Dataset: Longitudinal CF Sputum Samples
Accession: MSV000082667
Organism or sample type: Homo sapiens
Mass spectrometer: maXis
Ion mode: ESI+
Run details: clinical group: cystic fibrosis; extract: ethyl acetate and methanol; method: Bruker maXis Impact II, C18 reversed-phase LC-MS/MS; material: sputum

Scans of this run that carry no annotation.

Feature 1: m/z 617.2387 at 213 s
m/z	Height
70.0597	22
72.0755	23
84.0381	31
86.0903	100
120.0795	48
129.0988	68
136.0718	25
143.1147	36
159.0602	20
166.0845	63
185.1650	34
195.0732	20
198.0764	20
201.1223	38
230.1164	21
240.1389	22
263.1377	39
329.1859	25
467.2237	22
475.9905	23
477.9950	23
540.0106	67

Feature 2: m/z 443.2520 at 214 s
m/z	Height
70.0605	22
72.0725	5
84.0401	5
86.0927	12
88.0333	3
110.0682	13
116.0670	7
120.0785	8
129.0982	7
136.0755	6
142.0838	7
184.0716	3
187.1066	46
187.1421	4
201.1189	3
205.0927	3
214.1174	5
215.1409	7
229.1173	5
229.1551	100
230.1617	13
271.1252	3

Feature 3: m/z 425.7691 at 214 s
m/z	Height
84.0764	12
86.0922	32
110.0685	100
120.0778	12
129.0991	12
132.1014	8
136.0722	6
143.1127	14
159.0899	7
167.1146	5
171.1128	6
189.1210	13
197.1254	6
223.1544	9
224.1476	5
239.1175	7
242.1498	10
258.1510	6
320.1711	11
324.1230	6
348.1690	35
349.1704	6

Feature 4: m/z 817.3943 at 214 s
m/z	Height
70.0602	5
201.1218	18
213.0857	27
227.1012	10
229.1184	11
284.1248	39
285.1324	5
298.1393	20
299.1457	5
302.1349	15
304.1546	6
314.1358	9
316.1528	5
383.1982	8
385.1763	5
399.1912	18
401.2047	100
402.2106	21
403.1842	28
404.1875	6
502.2465	9
781.3840	5

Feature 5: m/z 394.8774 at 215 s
m/z	Height
84.0766	32
86.0923	78
110.0679	100
115.0466	14
120.0780	11
129.1002	27
130.0842	24
143.1163	26
147.1100	27
157.0596	35
166.0620	10
171.1110	16
175.0702	18
181.1074	21
192.0773	14
209.1016	31
223.1549	26
251.1498	11
322.1925	10
343.1575	10
348.1701	12
366.1756	10

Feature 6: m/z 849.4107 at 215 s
m/z	Height
110.0681	41
213.0868	18
235.1165	5
290.1693	11
314.1378	11
320.1743	18
321.1786	5
348.1677	79
349.1713	14
371.1562	8
484.2416	7
502.2529	65
503.2577	20
560.2478	23
561.2550	6
639.3087	12
643.2805	6
661.2913	8
718.3138	8
808.0035	5
831.3992	8
849.4111	100

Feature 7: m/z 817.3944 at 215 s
m/z	Height
171.0763	8
185.0912	7
201.1223	25
213.0874	35
227.1022	4
229.1187	17
284.1244	36
285.1289	5
298.1419	23
302.1367	6
304.1506	7
314.1345	5
316.1519	7
365.1460	4
383.1923	7
399.1901	14
400.1960	4
401.2050	100
402.2078	18
403.1821	9
502.2510	10
817.3959	4

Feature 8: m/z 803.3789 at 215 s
m/z	Height
86.0911	24
167.0802	26
185.0925	39
201.1230	24
224.1033	38
231.1719	29
242.1135	34
245.0757	47
280.1679	34
298.1767	27
311.1371	50
329.1437	26
355.1972	27
371.1209	48
415.2556	100
472.2798	26
537.1974	30
555.2075	60
573.2172	36
668.2883	49
669.2925	39
686.2998	29

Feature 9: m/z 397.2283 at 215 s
m/z	Height
70.0615	12
84.0769	26
86.0933	59
110.0676	100
115.0475	10
120.0782	33
129.0996	29
130.0829	16
143.1157	16
147.1114	17
157.0603	27
166.0597	10
171.1104	13
178.1333	9
181.1018	12
199.1055	11
207.1119	16
209.1026	23
223.1552	16
248.1628	14
251.1499	15
366.1805	12

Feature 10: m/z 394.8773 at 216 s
m/z	Height
70.0602	16
84.0773	40
86.0927	78
110.0674	100
120.0758	15
129.1003	9
130.0827	11
136.0776	10
143.1154	12
147.1094	8
157.0587	22
171.1115	15
173.1259	9
181.0984	12
192.0815	7
207.1144	13
209.1032	21
223.1535	15
229.1225	11
230.1475	8
235.1189	10
251.1494	9

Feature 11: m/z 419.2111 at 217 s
m/z	Height
70.0602	20
84.0763	44
86.0927	30
104.0527	11
110.0668	11
120.0792	27
124.0848	10
129.0998	100
136.0746	65
141.0976	12
147.1129	10
155.0803	30
159.1122	17
166.0869	13
186.1224	32
187.1128	11
215.1407	11
218.1486	14
225.1065	13
267.1197	13
269.1237	9
284.1262	19

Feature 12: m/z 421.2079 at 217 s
m/z	Height
70.0603	57
84.0763	54
86.0924	81
110.0689	13
120.0779	16
127.0852	18
129.0995	100
130.1025	12
136.0738	38
147.1102	14
155.0804	45
159.0756	12
186.1232	25
187.0708	14
187.1077	12
199.1790	24
213.0869	16
225.1099	12
284.1251	88
300.1574	18
307.6814	15
331.2356	13

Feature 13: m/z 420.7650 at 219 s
m/z	Height
70.0601	34
84.0764	15
86.0923	100
102.0516	23
110.0683	21
120.0792	24
127.0841	19
129.1002	54
143.1144	18
146.0571	15
147.1100	15
155.0796	34
187.0711	12
187.1067	14
188.0706	33
199.1816	20
218.1507	19
256.1307	18
284.1252	66
285.1255	12
307.6799	24
397.2134	18

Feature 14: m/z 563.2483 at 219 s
m/z	Height
72.0762	17
84.0400	13
84.0765	8
86.0918	47
101.0673	14
120.0781	17
129.1004	50
132.1022	11
136.0739	11
159.0771	14
166.0860	12
187.1434	22
195.1094	10
197.1228	9
201.1225	100
202.1291	10
213.0840	9
215.1396	30
229.1190	26
233.1493	13
243.1329	20
358.1648	9

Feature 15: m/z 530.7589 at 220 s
m/z	Height
70.0600	8
72.0768	12
84.0396	24
86.0916	24
101.0680	9
110.0683	50
116.0669	10
118.0851	7
120.0780	100
121.0797	7
183.1133	13
195.0871	8
201.1249	7
225.0975	16
229.1214	9
235.1066	9
263.1022	7
263.1391	7
264.1088	8
268.1404	10
282.1207	13
310.1146	7

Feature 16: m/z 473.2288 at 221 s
m/z	Height
70.0602	9
86.0919	72
110.0651	10
120.0762	8
129.0999	19
131.0797	56
132.1005	32
136.0731	24
157.1322	100
158.1358	10
159.0755	58
183.1128	9
185.1279	63
186.1285	10
193.0942	7
201.1238	18
203.1390	26
254.1203	8
254.1497	64
255.1554	10
272.1619	28
273.1642	7

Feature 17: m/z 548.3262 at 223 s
m/z	Height
70.0607	18
86.0926	100
129.1004	9
136.0735	19
147.1113	12
169.0950	12
183.1479	24
197.1281	10
199.1799	67
203.1035	22
211.1440	23
226.1546	9
227.1745	22
231.0974	24
244.1656	54
302.1355	16
313.1889	12
325.1901	40
326.1818	10
341.1837	14
358.2098	23
396.2205	10

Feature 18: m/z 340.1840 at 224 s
m/z	Height
70.0609	17
72.0741	5
84.0408	14
86.0929	31
110.0680	6
116.0675	100
120.0784	8
129.0635	8
141.0629	5
183.1483	5
197.1289	35
229.1568	40
255.1104	8

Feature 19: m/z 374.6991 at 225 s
m/z	Height
70.0601	27
84.0399	14
84.0768	15
86.0915	8
88.0347	11
102.0517	23
110.0679	6
120.0783	46
129.1002	78
136.0372	10
139.0466	6
154.0427	7
172.0589	7
181.0600	20
199.0722	13
217.0818	23
218.0838	8
229.1559	100
254.1515	7
269.0919	10
311.1054	9
357.2540	7

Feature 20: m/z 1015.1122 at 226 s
m/z	Height
129.0987	14
138.0510	9
167.0311	18
168.0647	8
186.0735	14
187.0865	7
197.0433	23
204.0850	27
205.0898	7
214.0694	7
215.0544	11
215.1366	7
226.1548	36
232.0823	6
256.0826	11
274.0930	100
275.0929	10
292.1032	30
366.1369	11
539.2877	6
753.4316	8
921.4245	7

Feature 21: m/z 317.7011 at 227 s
m/z	Height
84.0769	23
86.0936	5
101.0672	4
103.0506	8
120.0785	100
121.0805	11
129.1008	17
131.0406	2
138.1255	3
141.1014	4
149.0569	5
155.1165	4
166.0846	18
171.1112	3
183.1473	7
200.1736	5
210.1585	6
211.1501	2
213.1582	3
242.1515	2
257.2034	3
271.2141	4

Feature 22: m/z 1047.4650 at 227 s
m/z	Height
129.1001	26
204.0820	7
213.0879	7
214.0868	6
226.1190	14
244.1293	12
344.1235	11
355.1590	13
387.1701	7
415.1703	17
543.2524	7
544.2143	21
585.2513	7
640.2914	8
658.2784	7
675.3043	37
676.3029	12
716.3005	8
787.3235	13
788.3350	7
916.3716	10
1047.4608	100

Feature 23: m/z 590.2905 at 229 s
m/z	Height
84.0404	8
86.0918	12
102.0532	8
110.0678	19
120.0775	10
136.0735	100
137.0768	11
165.0552	16
182.0807	45
183.1496	12
193.0974	11
211.1440	12
239.1121	71
240.1122	10
265.1193	8
293.1160	11
296.1381	11
322.1527	37
340.1635	33
348.1689	8
421.2210	22
439.2319	23

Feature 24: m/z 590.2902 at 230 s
m/z	Height
70.0595	15
84.0399	12
86.0915	27
102.0522	21
120.0774	15
136.0735	100
159.0902	12
165.0530	19
173.1298	11
182.0822	67
183.1459	14
193.0984	21
235.1079	34
239.1117	79
240.1100	13
243.1089	17
263.1039	16
322.1500	32
340.1624	43
377.1478	11
421.2227	20
439.2322	31

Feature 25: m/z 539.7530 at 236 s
m/z	Height
70.0604	37
84.0405	21
86.0922	23
101.0681	27
110.0672	25
120.0768	13
136.0727	27
146.0577	23
159.0903	21
183.1484	21
188.0701	100
189.0715	13
198.1228	16
205.0981	21
215.1372	11
226.1189	16
235.1190	69
345.1680	55
346.1690	18
355.1646	22
474.2145	11
492.2190	19

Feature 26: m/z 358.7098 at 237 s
m/z	Height
70.0605	18
86.0925	63
87.0499	7
110.0692	8
112.0829	8
113.0679	21
115.0827	14
116.0684	22
120.0784	24
128.1043	10
173.1276	100
174.1317	7
185.1022	35
194.1303	8
195.1126	12
201.1317	4
212.1360	6
237.1347	32
238.1341	7
254.1624	35
259.1567	18
263.1434	8

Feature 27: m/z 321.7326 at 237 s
m/z	Height
72.0760	9
84.0768	15
86.0925	100
87.0962	12
110.0685	8
129.0990	15
130.0827	22
131.0822	4
143.1155	56
144.1181	4
147.1115	29
171.1110	5
185.1621	10
199.1789	31
227.1754	23
228.1763	5
240.1191	5
246.1805	20
270.0541	4

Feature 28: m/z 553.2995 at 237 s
m/z	Height
70.0604	4
72.0759	9
86.0926	22
113.0677	8
115.0833	5
116.0676	22
120.0777	12
129.0999	26
156.1015	4
166.0859	10
186.1234	4
201.1235	54
202.1272	9
223.1517	5
229.1191	7
229.1551	17
297.1573	100
298.1588	19
306.1456	17
325.1517	30
326.1522	7
369.1752	6

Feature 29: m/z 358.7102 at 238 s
m/z	Height
70.0604	23
86.0924	63
112.0827	6
113.0658	14
115.0849	10
116.0681	19
120.0787	24
128.1038	9
157.1112	5
173.1275	100
174.1251	5
185.1029	32
194.1277	5
195.0860	5
195.1119	17
209.1399	6
212.1409	5
237.1359	35
254.1602	58
259.1541	27
263.1411	9
276.1849	5

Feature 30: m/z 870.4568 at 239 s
m/z	Height
186.0889	10
213.0863	21
215.1377	13
270.1098	22
285.1570	10
287.1367	36
370.1744	17
371.1700	9
398.1684	100
399.1708	21
469.2406	15
480.2113	10
497.2361	46
498.2399	13
511.2570	9
512.2473	8
611.3112	8
628.3309	98
629.3360	27
640.2984	21
739.3635	19
870.4652	10

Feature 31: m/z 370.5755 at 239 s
m/z	Height
70.0601	45
84.0760	18
86.0925	76
112.0841	25
127.0837	16
129.1013	38
130.0830	15
147.1100	19
155.0798	57
157.1058	53
183.1467	24
187.0683	16
218.1498	17
225.1716	39
242.1972	54
256.1289	27
269.2072	16
270.1947	66
284.1255	72
338.2573	15
355.2833	100
356.2864	32

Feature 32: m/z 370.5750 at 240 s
m/z	Height
70.0608	50
84.0769	11
86.0926	98
112.0835	40
127.0847	18
129.0982	19
130.0829	14
147.1110	12
155.0795	53
157.1068	47
183.1502	19
187.0715	13
218.1492	18
225.1696	53
242.1986	53
256.1302	22
269.2084	15
270.1930	56
284.1248	57
300.1584	11
355.2839	100
356.2878	18

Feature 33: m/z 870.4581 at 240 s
m/z	Height
186.0866	11
213.0868	27
215.1388	12
243.1351	11
270.1111	21
285.1569	10
287.1361	27
301.1151	11
370.1729	27
380.1572	12
398.1690	96
399.1684	24
469.2466	13
497.2383	45
498.2338	12
610.3218	12
611.3107	10
622.2874	11
628.3309	100
629.3326	25
640.2960	20
739.3646	16

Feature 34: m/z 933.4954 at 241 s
m/z	Height
84.0402	6
189.1257	5
195.1064	6
226.1217	9
227.1074	5
268.1396	6
323.1811	7
341.1869	15
366.1420	5
438.2322	28
439.2428	9
479.2747	5
578.3142	5
664.8558	6
700.8937	7
715.3911	5
850.4279	6
875.4803	6
875.9525	7
878.4219	6
884.9753	10
933.4929	100

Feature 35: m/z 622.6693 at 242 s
m/z	Height
70.0608	46
86.0924	25
116.0668	39
120.0794	19
129.1008	20
136.0747	16
198.1221	15
226.1208	17
252.1331	23
323.1783	17
358.1819	18
393.9720	29
455.9869	16
462.2696	17
476.0001	27
477.9883	34
497.2655	25
540.0104	100
541.0107	18
558.0182	26
573.7929	64
574.3001	24

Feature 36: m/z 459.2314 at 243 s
m/z	Height
70.0589	11
84.0400	15
84.0778	11
86.0915	14
101.0687	7
110.0680	100
111.0699	7
120.0784	39
121.0818	10
129.1011	7
130.0844	12
136.0742	47
166.0611	12
174.0889	8
201.1256	10
207.1239	10
235.1189	13
237.1235	23
257.1396	10
283.1446	6
285.1368	6
400.1676	6

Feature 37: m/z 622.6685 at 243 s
m/z	Height
70.0600	45
86.0915	39
116.0683	29
120.0775	30
136.0737	22
166.0855	29
173.1263	82
201.1241	52
212.1382	21
223.0700	27
226.1214	22
231.0978	90
241.0822	40
259.0928	83
279.1695	22
310.1059	41
328.1167	100
346.1248	46
477.9879	32
540.0112	72
558.0163	23
573.7951	27

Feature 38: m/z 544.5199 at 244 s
m/z	Height
70.0607	12
84.0404	17
86.0917	21
102.0510	27
110.0682	30
115.0847	15
129.0998	25
136.0743	40
157.1339	12
159.0901	100
160.0943	17
201.0863	16
201.1237	13
251.1133	11
266.1257	15
304.1604	12
306.1627	12
316.1879	18
337.1653	11
417.2494	17
435.2040	28
488.2798	17

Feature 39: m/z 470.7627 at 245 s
m/z	Height
70.0599	6
86.0927	17
103.0504	5
120.0784	100
121.0822	8
129.0999	7
130.0830	4
147.1110	7
171.1120	6
181.0961	9
199.1084	7
207.1139	9
233.1649	16
234.1665	3
248.1612	16
249.1611	3
261.1602	3
282.1461	7
349.2101	7
359.1951	4
446.2629	22
447.2659	3

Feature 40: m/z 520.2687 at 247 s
m/z	Height
84.0767	29
86.0925	39
110.0682	100
115.0476	21
120.0780	88
129.1003	54
131.0799	15
143.1176	16
157.0590	42
171.1113	12
175.0685	22
181.1073	15
203.0645	20
209.1032	27
223.1554	16
251.1476	17
260.0906	12
286.1425	11
343.1634	14
351.2149	12
366.1747	11
379.2068	11

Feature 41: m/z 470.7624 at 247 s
m/z	Height
70.0608	9
84.0780	4
86.0923	22
120.0781	100
121.0823	10
129.0992	9
130.0835	5
147.1109	11
171.1118	6
181.0981	6
199.1061	7
207.1138	8
230.1523	5
233.1658	15
248.1616	21
282.1456	7
349.2079	9
350.2075	3
359.1959	4
428.2516	3
446.2651	19
447.2664	4

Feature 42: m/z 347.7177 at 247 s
m/z	Height
84.0422	7
86.0917	75
93.0397	8
110.0689	100
111.0723	6
120.0796	7
132.0983	25
138.0638	11
178.1318	29
179.1351	6
207.1105	6
223.1548	83
224.1590	16
233.1388	7
234.1433	6
251.1509	92
252.1500	11
271.1528	6
299.1505	6
302.1639	21
334.1882	5
344.1749	30

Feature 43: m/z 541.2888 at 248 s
m/z	Height
70.0607	50
74.0558	10
86.0927	30
110.0679	79
120.0775	83
129.0998	10
136.0734	9
141.0996	60
159.0901	11
169.0961	83
170.1009	10
178.1334	21
189.1210	11
223.1547	92
224.1588	18
251.1508	100
286.1772	55
298.1387	59
417.2094	12
419.2355	11
445.2109	9
528.2416	9

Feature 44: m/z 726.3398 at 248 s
m/z	Height
70.0597	8
84.0766	21
86.0917	13
102.0523	11
129.1004	100
130.1039	14
136.0767	7
187.0738	14
201.1238	8
209.0892	9
213.0881	23
226.1201	38
240.1339	18
244.1304	16
258.1447	9
294.1839	16
316.1120	9
344.1310	13
415.1664	11
544.2076	18
545.2200	7
657.2867	8

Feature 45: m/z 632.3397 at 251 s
m/z	Height
86.0922	13
130.0632	12
132.1011	7
159.0903	34
170.0583	9
187.0870	20
200.1416	17
201.1212	9
201.1472	7
219.1348	13
227.1549	11
255.1479	20
272.1763	100
273.1809	13
274.0960	7
283.1451	8
297.1545	8
300.1713	12
312.1687	8
315.1664	15
316.1706	10
340.1657	8

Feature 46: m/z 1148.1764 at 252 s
m/z	Height
159.0882	6
204.0860	6
1119.4911	6
1127.4811	6
1128.8146	6
1132.8416	8
1133.5027	11
1133.8344	11
1134.1554	8
1134.5022	9
1134.8414	8
1136.1774	6
1136.8453	12
1137.1539	6
1137.2103	7
1141.8446	8
1142.1674	9
1142.4890	22
1142.8381	18
1143.1532	8
1144.8062	6
1148.1742	100

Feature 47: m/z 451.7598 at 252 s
m/z	Height
70.0606	19
72.0754	6
86.0927	31
113.0660	8
120.0778	10
128.1044	8
173.1276	100
174.1299	8
185.1014	22
195.1118	9
201.1202	10
212.1405	6
237.1337	29
254.1605	47
255.1670	8
302.1717	10
332.1694	6
356.2108	6
373.2350	13
384.2048	12
401.2307	16
449.2370	5

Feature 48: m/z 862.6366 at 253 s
m/z	Height
70.0604	7
86.0923	13
112.0838	5
120.0783	17
130.0624	9
136.0731	21
141.1002	5
159.0905	21
160.0935	4
850.1353	4
850.3810	5
850.6356	4
854.1410	6
854.3842	5
854.6368	5
856.6316	4
856.8770	4
857.1338	5
857.3831	4
860.8856	52
861.1351	100
862.6391	6

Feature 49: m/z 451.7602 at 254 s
m/z	Height
70.0605	24
86.0923	35
113.0686	5
115.0837	5
120.0771	8
128.1045	8
173.1270	100
174.1296	6
185.1009	22
194.1304	5
195.1112	8
212.1389	5
237.1350	24
238.1384	5
254.1621	46
255.1638	7
259.1571	7
302.1716	9
373.2373	16
384.2028	7
401.2318	12
402.2319	4

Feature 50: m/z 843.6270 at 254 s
m/z	Height
70.0601	11
86.0917	17
112.0834	11
115.0840	5
120.0780	24
121.0813	4
130.0622	12
132.0777	4
136.0736	19
141.0997	10
159.0904	34
170.0590	8
191.1178	5
229.1543	10
832.3671	5
832.6259	5
832.8745	6
836.3774	5
836.8865	4
839.1230	6
839.3735	5
843.6265	100

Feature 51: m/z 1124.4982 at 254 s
m/z	Height
843.8775	5
844.6393	4
1080.4614	4
1095.4785	5
1102.8474	7
1104.1713	5
1109.4977	7
1109.8344	9
1110.1547	7
1110.8248	8
1112.8217	9
1113.5126	8
1118.1589	14
1118.4946	11
1118.8270	16
1119.1575	16
1119.4963	13
1124.4973	100

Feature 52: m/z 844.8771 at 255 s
m/z	Height
70.0604	15
86.0925	27
112.0833	12
120.0784	24
130.0626	14
136.0734	31
141.1010	7
159.0901	34
170.0599	5
832.3718	7
832.6265	6
832.8768	7
833.1271	5
836.3793	5
836.8774	7
838.8728	6
839.1268	6
839.3727	7
839.6213	5
843.1268	61
843.3765	100
844.8845	5

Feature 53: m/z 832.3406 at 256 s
m/z	Height
70.0616	9
129.1042	6
136.0740	10
229.1549	100
230.1550	13
279.1447	5
312.1615	10
340.1368	6
388.0973	10
442.1613	6
656.2625	6
699.2431	9

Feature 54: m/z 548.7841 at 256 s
m/z	Height
70.0600	12
72.0760	9
112.0830	6
120.0770	9
125.0686	24
130.0613	6
136.0736	100
137.0772	6
159.0914	27
175.1162	6
212.1044	7
230.1175	13
235.1442	30
256.1456	22
284.1387	12
305.1582	5
385.1855	5
399.1705	6
404.2259	9
409.2112	5
417.7166	17
418.2140	6

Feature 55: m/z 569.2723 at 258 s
m/z	Height
72.0764	8
84.0406	22
101.0673	14
110.0679	85
118.0835	11
120.0786	32
136.0730	38
166.0603	17
192.1007	16
193.0954	9
195.0874	9
197.0996	7
229.1194	8
235.1170	25
237.1233	100
238.1265	17
265.1177	13
285.1344	8
382.1910	11
400.1651	10
441.2057	7
497.2153	9

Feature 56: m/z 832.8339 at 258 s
m/z	Height
70.0606	8
86.0916	5
136.0755	3
181.0587	3
227.0677	3
229.1550	100
230.1551	11
245.0746	8
301.1525	3
312.1578	4
327.1278	3
340.1512	8
360.1052	11
412.1844	4
442.1597	6
455.1779	13
470.1529	3
541.2227	7
542.2312	4
584.2227	3
656.2554	4
699.2360	4

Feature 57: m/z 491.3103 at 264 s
m/z	Height
70.0600	19
84.0406	22
86.0922	100
102.0513	38
112.0828	13
155.0808	30
157.1080	16
203.1388	19
215.1388	15
225.1706	67
242.1983	13
253.1664	37
256.1288	17
284.1285	21
338.2549	15
355.2823	26
366.2520	31
383.2780	40
451.3375	17
468.3676	66
469.3688	18
479.3333	18

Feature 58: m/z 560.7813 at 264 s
m/z	Height
70.0589	10
72.0761	8
84.0422	10
86.0932	27
120.0772	8
132.0999	19
136.0732	26
178.0857	8
185.0912	8
213.0863	22
215.1383	10
223.1076	100
224.1096	16
251.1029	51
252.1058	7
269.1247	8
270.1080	10
287.1384	26
288.1377	9
370.1762	10
380.1485	44
398.1676	25

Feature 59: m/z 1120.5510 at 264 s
m/z	Height
223.1093	8
251.1051	12
287.1346	10
370.1790	5
380.1488	27
381.1487	8
398.1690	32
493.2295	6
497.2379	34
498.2424	11
610.3210	7
611.3069	9
628.3311	100
629.3336	34
630.3371	5
741.4161	14
742.4124	6
762.3271	5
890.3890	12
891.3986	6
989.4575	15
1120.5529	20

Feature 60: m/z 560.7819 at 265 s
m/z	Height
70.0603	18
72.0767	14
84.0416	10
86.0924	29
120.0761	7
132.0993	12
136.0737	23
159.0908	9
178.0847	10
213.0857	17
223.1083	100
224.1116	13
231.1692	8
242.1497	10
251.1028	48
269.1246	11
270.1085	29
287.1354	34
370.1726	15
380.1503	20
381.1526	8
398.1678	33
